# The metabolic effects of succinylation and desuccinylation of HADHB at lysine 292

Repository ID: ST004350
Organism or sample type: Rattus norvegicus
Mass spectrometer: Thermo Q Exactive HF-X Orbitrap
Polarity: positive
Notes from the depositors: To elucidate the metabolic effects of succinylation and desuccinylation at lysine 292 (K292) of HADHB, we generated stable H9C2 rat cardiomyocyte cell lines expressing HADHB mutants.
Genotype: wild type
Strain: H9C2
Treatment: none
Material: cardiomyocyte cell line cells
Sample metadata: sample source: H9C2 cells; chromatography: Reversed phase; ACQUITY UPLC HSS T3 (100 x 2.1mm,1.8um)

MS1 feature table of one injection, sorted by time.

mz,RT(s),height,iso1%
81.0703,11,2.9e6,-
75.0640,12,5.9e6,-
80.0500,22,8.7e6,-
84.0448,27,4.6e6,-
85.0514,27,8.5e5,-
84.0448,34,4.4e6,-
391.6733,34,1.1e6,-
202.1364,34,1.1e6,-
166.6183,34,8.3e5,-
158.7845,35,4.1e6,23
142.0353,35,3.7e6,-
94.5461,35,2.9e6,-
124.0243,35,1.7e6,-
215.9940,35,1.4e6,-
83.5364,35,1.4e6,-
156.9781,35,1.4e6,-
237.6732,35,1.3e6,-
82.0145,35,1.2e6,-
135.4338,35,1.2e6,-
164.0664,35,1.1e6,-
164.1041,35,1.1e6,-
125.0381,35,9.9e5,-
117.5943,35,9.0e5,-
202.0558,35,8.7e5,-
218.1863,35,8.1e5,-
138.1073,35,7.9e5,-
229.0992,36,9.9e6,25
123.0406,36,7.4e6,-
377.6753,36,4.3e6,33
306.1372,36,4.2e6,50
132.0768,36,4.0e6,-
95.0444,36,4.0e6,-
458.7020,36,4.0e6,47
343.1442,36,3.8e6,33
200.7655,36,3.8e6,-
184.0453,36,3.8e6,-
100.0249,36,2.5e6,-
109.5972,36,1.8e6,-
225.0715,36,1.7e6,-
168.4444,36,1.7e6,-
83.0381,36,1.3e6,-
180.6212,36,1.1e6,-
144.0323,36,7.9e5,-
145.6075,37,1.5e6,-
278.9537,37,7.0e6,-
360.9568,37,6.4e6,-
205.4384,37,5.3e6,-
140.0679,37,3.5e6,-
263.1465,37,1.7e6,-
247.0036,37,1.5e6,-
135.0027,38,6.3e6,-
299.0087,38,4.6e6,-
191.1045,38,3.1e6,-
165.0890,38,2.0e6,-
110.0716,38,1.8e6,-
132.9871,38,1.8e6,-
357.2607,38,1.5e6,-
130.0865,39,6.8e6,-
156.0767,39,5.8e6,-
845.0300,39,5.0e6,-
84.5555,39,4.0e6,-
108.2530,39,2.6e6,-
156.0421,39,2.5e6,-
111.0532,39,2.5e6,-
437.0848,39,2.3e6,-
352.9833,39,2.3e6,-
181.0831,39,1.6e6,-
858.9922,39,9.5e6,-
597.5154,39,9.2e6,-
254.9825,39,7.0e6,-
191.0763,39,6.9e6,-
129.0521,39,5.1e6,-
75.4444,39,4.9e6,-
348.9903,39,4.7e6,-
601.0907,39,4.6e6,-
355.0825,39,4.3e6,-
108.2484,39,4.2e6,-
500.9916,39,4.1e6,-
87.7485,39,3.8e6,-
128.7483,39,3.2e6,-
93.6668,39,3.1e6,-
195.0995,39,3.0e6,-
87.7517,39,2.7e6,-
468.1022,39,2.7e6,-
197.0781,39,2.4e6,-
273.0809,39,2.3e6,-
325.1599,39,2.1e6,-
615.1435,39,1.8e6,-
309.2041,39,1.8e6,-
234.1815,39,1.3e6,-
239.1617,40,7.1e6,-
169.0952,40,4.5e6,-
313.2351,40,2.6e6,-
541.1234,40,2.3e6,-
213.1102,40,1.2e6,-
125.0210,41,8.5e6,-
239.0895,41,3.3e6,-
183.0625,41,3.0e6,-
237.1460,41,2.7e6,-
215.2231,41,2.7e6,-
138.0527,41,1.9e6,-
179.1049,41,1.2e6,-
326.9578,42,9.3e6,-
164.0080,42,7.7e6,-
467.1035,42,5.6e6,-
178.0085,42,4.5e6,-
460.7633,42,1.0e7,-
540.7024,42,1.0e7,-
238.8636,42,6.9e6,-
420.8266,42,5.8e6,-
202.9033,42,5.7e6,-
436.7791,42,5.5e6,-
185.9900,42,4.8e6,-
240.8593,42,3.1e6,-
207.9722,42,2.8e6,-
182.9016,42,2.1e6,-
374.7783,43,1.0e7,-
296.8216,43,8.3e6,-
436.7367,43,6.9e6,-
518.6725,43,6.9e6,-
378.7772,43,6.7e6,-
576.6301,43,6.4e6,-
298.8189,43,6.3e6,-
460.7151,43,6.1e6,-
474.6893,43,5.9e6,-
285.9964,43,4.2e6,-
492.6932,43,3.1e6,-
438.7325,43,2.6e6,-
476.6901,43,1.9e6,-
394.7529,43,1.7e6,-
486.6560,44,9.6e6,-
452.7421,44,9.0e6,-
688.5604,44,8.3e6,-
494.6485,44,7.7e6,-
532.6480,44,6.7e6,-
648.5702,44,6.3e6,-
692.5459,44,6.1e6,-
646.5735,44,5.8e6,-
704.5352,44,5.5e6,-
722.4903,44,4.5e6,-
764.4901,44,4.0e6,-
181.9297,44,3.9e6,-
378.7305,44,3.7e6,-
320.7700,44,2.9e6,-
868.4205,44,2.8e6,-
534.6486,44,2.8e6,-
100.9174,44,2.7e6,-
568.6619,44,2.6e6,-
640.5103,44,2.4e6,-
554.5991,44,2.1e6,-
550.6524,44,2.1e6,-
154.8800,45,1.0e7,-
664.5261,45,9.7e6,-
508.6262,45,9.3e6,-
444.6718,45,9.2e6,-
782.4387,45,8.9e6,-
666.5249,45,8.7e6,-
622.5390,45,8.5e6,-
624.5362,45,8.5e6,-
566.5820,45,8.5e6,-
392.7065,45,8.4e6,-
570.6509,45,8.2e6,-
562.5861,45,8.1e6,-
156.8772,45,8.0e6,-
216.8335,45,7.8e6,-
662.5306,45,7.6e6,-
114.8934,45,7.0e6,-
634.5893,45,6.9e6,-
228.0364,45,6.7e6,-
552.6065,45,6.7e6,-
588.6153,45,6.7e6,-
682.5007,45,6.6e6,-
680.5014,45,6.6e6,-
436.6880,45,6.5e6,-
780.4471,45,6.5e6,-
590.6100,45,6.1e6,-
706.5258,45,6.0e6,-
798.4106,45,5.8e6,-
334.7479,45,5.5e6,-
784.4371,45,5.4e6,-
510.7000,45,5.4e6,-
800.4111,45,5.3e6,-
158.1654,45,5.2e6,-
628.6125,45,5.2e6,-
276.7886,45,5.2e6,-
544.6172,45,5.1e6,-
414.7351,45,5.1e6,-
620.5397,45,5.0e6,-
502.6328,45,4.8e6,-
708.5239,45,4.7e6,-
796.4167,45,4.7e6,-
650.5616,45,4.4e6,-
510.6208,45,4.3e6,-
470.7162,45,4.3e6,-
410.7578,45,4.1e6,-
568.5779,45,4.1e6,-
746.5228,45,4.1e6,-
778.4503,45,4.1e6,-
762.4968,45,4.0e6,-
288.7684,45,4.0e6,-
684.4945,45,3.9e6,-
202.8567,45,3.8e6,-
404.6863,45,3.7e6,-
626.5328,45,3.6e6,-
592.6062,45,3.5e6,-
346.7268,45,3.5e6,-
462.6438,45,3.4e6,-
522.6005,45,3.4e6,-
468.7169,45,3.3e6,-
452.6615,45,3.3e6,-
644.5857,45,3.1e6,-
880.3974,45,3.1e6,-
464.6424,45,3.0e6,-
406.6816,45,3.0e6,-
824.4498,45,2.9e6,-
286.7718,45,2.8e6,-
290.7659,45,2.8e6,-
822.4585,45,2.7e6,-
403.8177,45,2.6e6,-
466.6378,45,2.5e6,-
612.5557,45,2.4e6,-
394.7026,45,2.4e6,-
358.7730,45,2.2e6,-
520.6053,45,2.2e6,-
526.6767,45,1.9e6,-
158.8747,45,1.8e6,-
364.9162,45,1.6e6,-
472.6915,45,7.9e6,-
280.0926,45,7.3e6,-
277.0626,45,7.3e6,-
432.7422,45,7.0e6,-
274.8386,45,6.7e6,-
356.7733,45,6.0e6,-
276.8359,45,5.9e6,-
264.0144,45,5.3e6,-
341.0284,45,5.3e6,-
179.9331,45,5.2e6,-
334.7939,45,4.3e6,-
285.9029,45,4.2e6,-
332.7972,45,4.1e6,-
450.7111,45,4.0e6,-
447.8393,45,3.9e6,-
392.7514,45,3.8e6,-
219.0265,45,3.5e6,-
398.9875,45,3.3e6,-
248.9992,45,3.3e6,-
331.9209,45,3.2e6,-
400.9841,45,2.9e6,-
343.8618,45,2.6e6,-
458.9429,45,2.5e6,-
390.7560,45,2.4e6,-
287.9003,45,2.2e6,-
670.5164,45,2.2e6,-
452.7098,45,2.1e6,-
302.1148,45,2.0e6,-
377.0048,45,1.9e6,-
574.8580,45,1.9e6,-
188.1753,45,1.8e6,-
422.8744,45,1.5e6,-
287.9386,45,1.5e6,-
207.0137,45,1.3e6,-
214.0061,46,9.9e6,-
265.1119,46,8.1e6,-
122.0714,46,4.6e6,-
329.9234,46,4.5e6,-
249.9829,46,4.3e6,-
170.0420,46,4.2e6,-
227.9441,46,3.9e6,-
387.8827,46,3.8e6,-
389.8792,46,3.5e6,-
445.8420,46,3.2e6,-
350.9868,46,3.0e6,-
273.9626,46,2.9e6,-
345.8589,46,2.9e6,-
333.9636,46,2.5e6,-
207.0587,46,2.2e6,-
461.7747,46,2.0e6,-
185.0419,46,1.6e6,-
176.0406,47,9.0e6,-
170.0326,47,7.2e6,-
221.9880,47,3.0e6,-
104.9875,47,2.9e6,-
244.0795,47,2.2e6,-
449.8333,47,1.8e6,-
337.9056,47,1.7e6,-
391.8732,47,1.6e6,-
287.9929,47,1.5e6,-
401.8199,47,1.4e6,-
296.8385,48,1.0e7,-
340.8223,48,9.7e6,-
330.0733,48,8.5e6,-
294.8416,48,8.4e6,-
398.7824,48,8.1e6,-
197.0406,48,8.1e6,-
512.6996,48,7.9e6,-
174.0140,48,7.6e6,-
374.0379,48,7.3e6,-
352.0551,48,7.0e6,-
226.0444,48,4.8e6,-
136.0619,48,4.6e6,-
378.8435,48,4.4e6,-
156.0629,48,4.0e6,-
431.9945,48,3.7e6,-
132.9871,48,3.6e6,-
414.7564,48,2.4e6,-
342.8202,48,2.1e6,-
489.9521,48,1.8e6,-
254.9992,48,1.6e6,-
139.1461,48,7.7e6,-
178.9248,48,7.3e6,-
480.7808,48,7.2e6,-
153.0771,48,7.2e6,-
412.7593,48,6.0e6,-
354.8001,48,5.9e6,-
422.8229,48,5.7e6,-
183.1100,48,5.6e6,-
224.9517,48,5.1e6,-
304.8267,48,5.0e6,-
320.8832,48,4.9e6,-
436.8021,48,4.6e6,-
306.9059,48,4.3e6,-
534.7467,48,4.2e6,-
652.6645,48,4.0e6,-
86.0969,48,3.4e6,-
180.9221,48,3.4e6,-
240.8775,48,2.6e6,-
150.0585,48,1.7e6,-
608.6763,48,1.5e6,-
153.9910,48,1.3e6,-
444.8741,49,1.0e7,-
386.9173,49,9.2e6,-
536.7447,49,8.4e6,-
476.7889,49,8.3e6,-
466.9203,49,7.6e6,-
262.9243,49,7.3e6,-
500.8352,49,7.2e6,-
284.9713,49,7.1e6,-
538.7395,49,6.1e6,-
433.0045,49,6.1e6,-
318.8863,49,6.0e6,-
524.8785,49,5.8e6,-
596.6932,49,5.8e6,-
562.7807,49,5.5e6,-
217.0058,49,4.9e6,-
173.0784,49,4.9e6,-
490.9611,49,4.9e6,-
376.8454,49,4.9e6,-
526.8738,49,4.9e6,-
364.8679,49,4.7e6,-
326.8738,49,4.6e6,-
620.7449,49,4.5e6,-
274.9633,49,4.4e6,-
654.6543,49,4.3e6,-
558.7922,49,4.1e6,-
676.7012,49,4.0e6,-
504.8234,49,4.0e6,-
582.8338,49,3.9e6,-
468.9152,49,3.9e6,-
552.7176,49,3.9e6,-
362.8487,49,3.7e6,-
642.7877,49,3.6e6,-
400.8897,49,3.3e6,-
306.8891,49,3.2e6,-
458.8478,49,3.2e6,-
298.8356,49,3.2e6,-
165.0136,49,3.1e6,-
610.6723,49,3.1e6,-
616.7521,49,3.1e6,-
576.7584,49,3.0e6,-
492.7642,49,3.0e6,-
548.9230,49,2.9e6,-
214.0244,49,2.9e6,-
702.7420,49,2.9e6,-
516.8071,49,2.7e6,-
560.7060,49,2.5e6,-
446.8696,49,2.5e6,-
350.9186,49,2.0e6,-
734.6672,49,2.0e6,-
261.1303,49,1.8e6,-
318.8023,49,1.4e6,-
254.8540,49,1.4e6,-
502.8322,50,9.6e6,-
560.7885,50,7.6e6,-
328.9366,50,5.8e6,-
594.7034,50,5.2e6,-
618.7487,50,5.2e6,-
328.9531,50,5.1e6,-
584.8354,50,4.6e6,-
434.8035,50,4.4e6,-
299.0078,50,4.4e6,-
494.7558,50,3.4e6,-
192.9615,50,3.2e6,-
364.8452,50,3.1e6,-
554.7112,50,3.0e6,-
612.6696,50,2.4e6,-
634.7203,50,2.4e6,-
150.9767,50,2.2e6,-
760.7027,50,1.8e6,-
574.7618,50,1.7e6,-
584.7491,50,1.6e6,-
